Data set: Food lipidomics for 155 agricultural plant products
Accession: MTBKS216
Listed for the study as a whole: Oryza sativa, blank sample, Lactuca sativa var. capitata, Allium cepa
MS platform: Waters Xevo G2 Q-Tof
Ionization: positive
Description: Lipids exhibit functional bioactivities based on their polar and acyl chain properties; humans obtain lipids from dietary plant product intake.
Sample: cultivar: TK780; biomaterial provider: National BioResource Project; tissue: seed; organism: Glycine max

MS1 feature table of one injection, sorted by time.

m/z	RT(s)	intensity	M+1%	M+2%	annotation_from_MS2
520.3383	102	7.2e4	30	7	LPC 18:2, C26H50NO7P [M+H]+
478.2915	105	5.9e3	34	4
496.3389	108	3.7e3	-	-
504.3213	112	9.4e3	39	6
496.3386	114	4.4e4	31	5	LPC 16:0, C24H50NO7P [M+H]+
454.2913	117	7.5e3	27	-
279.2301	120	2.5e3	-	-
522.3535	122	1.4e4	34	6	LPC 18:1, C26H52NO7P [M+H]+
674.4384	123	3.6e3	34	-
674.4291	126	3.0e3	-	-
336.3245	128	1.4e4	25	-
324.2881	128	4.7e3	-	-
352.3198	129	8.2e3	-	-
228.1965	129	6.6e3	12	-
588.3634	130	8.5e3	30	11
566.3799	131	4.3e5	32	7
512.3327	132	1.0e4	33	-
383.3141	132	8.5e3	-	-
495.3061	132	2.5e3	-	-
517.2871	133	2.7e3	-	-
832.5690	135	3.1e3	-	-
279.1581	139	2.7e3	20	-
355.2831	140	4.8e3	34	-
377.2645	140	6.0e3	24	-
372.3096	140	6.0e3	21	5
279.1604	143	2.6e3	-	-
524.3697	144	1.1e4	27	-	LPC 18:0, C26H54NO7P [M+H]+
256.2620	146	1.6e4	17	-
354.3342	150	3.8e3	-	-
147.9310	152	3.2e3	-	-
282.2780	154	1.5e4	19	-
227.1280	155	3.2e3	-	-
283.2820	159	2.8e3	-	-
227.1303	162	2.7e3	-	-
814.5547	163	3.0e3	-	-
283.2633	163	3.1e3	19	-
794.5324	166	3.1e3	-	-
228.1955	167	1.5e4	13	-
227.1273	171	3.2e3	13	-
228.1962	175	9.4e3	-	-
244.1904	175	3.4e3	-	-
567.5788	176	3.7e3	-	-
284.2942	177	3.9e4	18	-
796.5452	179	2.4e4	45	17
794.5320	180	5.2e3	47	-
812.5417	180	4.1e3	54	-
310.3102	181	8.7e3	18	-
578.4398	185	5.9e3	-	-
583.3939	185	5.9e3	40	-
336.3253	188	9.5e3	25	-
772.5467	189	6.4e3	43	-
798.5617	190	5.5e4	46	12	C44H81NO9P+
814.5553	190	1.5e4	51	15
772.5391	190	5.7e3	48	-
796.5459	191	2.8e4	53	-
391.2828	193	1.3e5	26	4
149.0242	193	9.4e3	8	-
279.1591	193	7.1e3	20	-
413.2648	193	5.7e3	32	-
167.0341	193	3.3e3	-	-
429.2410	193	3.3e3	17	-
738.5059	194	3.5e3	-	-
449.3386	194	3.1e3	-	-
592.4571	196	1.0e4	33	-
371.3140	196	8.9e3	24	-
597.4118	196	6.0e3	30	-
774.5601	200	2.7e4	44	14
790.5543	200	8.7e3	47	-
666.5309	200	4.5e3	43	-
580.4553	201	4.5e4	35	8
383.3656	201	1.7e4	-	-
772.5443	201	1.6e4	45	-
798.5615	203	4.7e4	52	-	C44H80NO9P [M+H]+
592.4552	205	2.9e4	40	-
395.3669	205	8.1e3	-	-
714.5039	205	5.0e3	-	-
338.3404	207	4.7e5	25	-
595.4752	210	3.6e4	-	-
875.5457	210	1.9e4	-	-
599.4263	210	7.9e3	-	-
1175.8670	210	4.5e3	-	-
419.3135	212	3.5e4	30	6
774.5600	212	1.6e4	45	6
724.4895	215	3.6e4	45	-	C40H71NO8P+
757.5469	215	2.6e3	-	-
954.6124	217	5.6e4	-	-
740.5203	217	1.9e4	48	-	C41H75NO8P+
956.6235	217	1.1e4	-	-
399.3448	217	8.2e3	-	-
802.5862	217	5.1e3	-	-
830.5493	217	3.1e3	51	20
976.7400	217	2.8e3	41	-
778.5363	219	5.9e5	47	14	C44H76NO8P [M+H]+
850.5414	219	1.2e5	46	-
833.5167	219	2.8e4	-	-
573.4873	219	9.5e3	-	-
876.5568	221	1.0e5	50	-	PI 36:4, C45H79O13P [M+NH4]+
954.7035	221	2.9e3	-	-
736.4894	223	4.4e4	-	-	PE 36:6, C41H70NO8P [M+H]+
726.5048	225	2.4e5	47	-
754.5367	225	2.7e4	49	-
709.4790	225	1.1e4	50	-
763.5276	225	8.2e3	27	-
597.4857	225	6.8e3	-	-
767.5273	225	4.8e3	-	-
431.3513	227	1.8e4	-	-
957.7169	227	6.1e3	-	-
615.4947	227	5.0e3	-	-
650.5330	227	4.4e3	-	-
956.6270	229	3.0e4	-	-
780.5506	231	2.6e6	48	13	PC 36:5, C44H78NO8P [M+H]+
852.5561	231	3.4e5	47	15	PI 34:2, C43H79O13P [M+NH4]+
835.5294	231	8.9e4	48	14
575.5015	231	3.1e4	-	-
429.3695	231	5.1e3	-	-
878.5717	234	3.5e4	51	-
768.5523	234	2.4e4	44	-
742.5341	234	2.3e4	52	10
716.5517	234	1.3e4	-	-
861.5445	234	7.8e3	-	-
956.7168	234	6.6e3	-	-
738.5049	236	2.9e5	-	-	PE 36:5, C41H72NO8P [M+H]+
764.5408	236	1.2e5	-	-	PG 34:2, C40H75O10P [M+NH4]+
702.5039	236	9.1e4	42	11	C38H73NO8P+
427.3763	236	2.3e4	-	-
958.7302	236	1.7e4	56	-
766.5490	236	1.6e4	-	-
648.5189	236	1.1e4	32	-
444.4035	236	8.8e3	-	-
728.5203	238	5.1e5	45	-
711.4929	238	2.7e4	46	-
599.5002	238	1.5e4	-	-
731.5334	238	1.3e4	36	-
601.5108	238	2.8e3	-	-
756.5510	240	1.1e6	45	12	C42H78NO8P [M+H]+
790.5605	240	4.6e3	-	-
782.4023	242	1.8e4	-	-
783.0918	242	3.2e3	-	-
782.5663	244	4.5e6	56	15
854.5713	244	2.8e4	43	-	PI 34:1, C43H81O13P [M+NH4]+
744.5493	244	1.5e4	44	-
782.1061	244	3.8e3	-	-
714.5039	246	1.5e5	45	-	PE 34:3, C39H72NO8P [M+H]+
551.5020	246	5.5e3	-	-
740.5205	248	9.2e5	45	12	PE 36:4, C41H74NO8P [M+H]+
704.5205	248	3.2e5	44	11	C38H75NO8P+
687.4939	248	2.4e4	49	-
770.5653	248	1.8e4	-	-
575.5020	248	1.6e4	-	-
650.5337	248	9.5e3	-	-
577.5124	248	3.2e3	-	-
934.7326	248	3.1e3	-	-
730.5351	250	1.2e5	47	23	C40H77NO8P+
880.5888	250	6.6e4	48	-	PI 36:2, C45H83O13P [M+NH4]+
766.5566	250	1.5e4	-	-
864.5663	250	6.2e3	-	-
603.5316	250	5.5e3	-	-
961.7474	250	4.3e3	-	-
772.5738	250	3.2e3	-	-
690.5206	250	3.0e3	-	-
758.5662	254	3.9e6	50	12	PC 34:2, C42H80NO8P [M+H]+
817.6259	254	3.8e3	-	-
784.5813	258	2.3e6	47	13	C44H82NO8P [M+H]+
716.5192	258	9.4e5	43	11	PE 34:2, C39H74NO8P [M+H]+
842.6345	258	7.3e3	68	-
784.8856	258	6.3e3	-	-
747.5668	258	2.7e3	-	-
706.5366	260	2.5e4	-	-
796.5851	260	6.2e3	39	-
785.4753	260	4.7e3	-	-
939.7068	260	3.0e3	-	-
706.5334	262	4.3e4	50	-
852.6005	262	3.6e3	-	-
577.5185	262	3.3e3	-	-
742.5346	264	2.0e5	50	14	PE 36:3, C41H76NO8P [M+H]+
734.5664	264	1.2e5	48	14
413.3764	264	3.5e4	-	-
810.5959	264	2.8e4	50	15
772.5826	266	7.2e4	47	13	C43H82NO8P [M+H]+
942.7343	266	3.2e4	-	-	C57H100NO9+
630.5083	266	2.9e4	-	-
962.7620	266	5.0e3	-	-
958.7290	266	3.4e3	-	-
732.5509	268	7.1e4	46	-
798.5946	268	1.5e4	40	9
936.6598	268	2.7e3	-	-
760.5816	270	8.2e5	46	13	PC 34:1, C42H82NO8P [M+H]+
430.3788	270	2.1e4	-	-
429.3719	270	1.3e4	-	-
730.5338	270	9.2e3	-	-
818.6319	270	5.4e3	-	-
715.5209	270	4.6e3	-	-
944.7471	273	3.9e4	64	-
940.7185	273	2.3e4	56	-
891.7020	273	3.0e3	-	-
718.5340	275	1.2e5	47	-	PE 34:1, C39H76NO8P [M+H]+
962.6720	275	6.8e3	55	-
721.5449	275	3.1e3	-	-
786.5961	278	1.2e6	47	14	C44H85NO8P+
808.5786	278	1.1e4	-	-
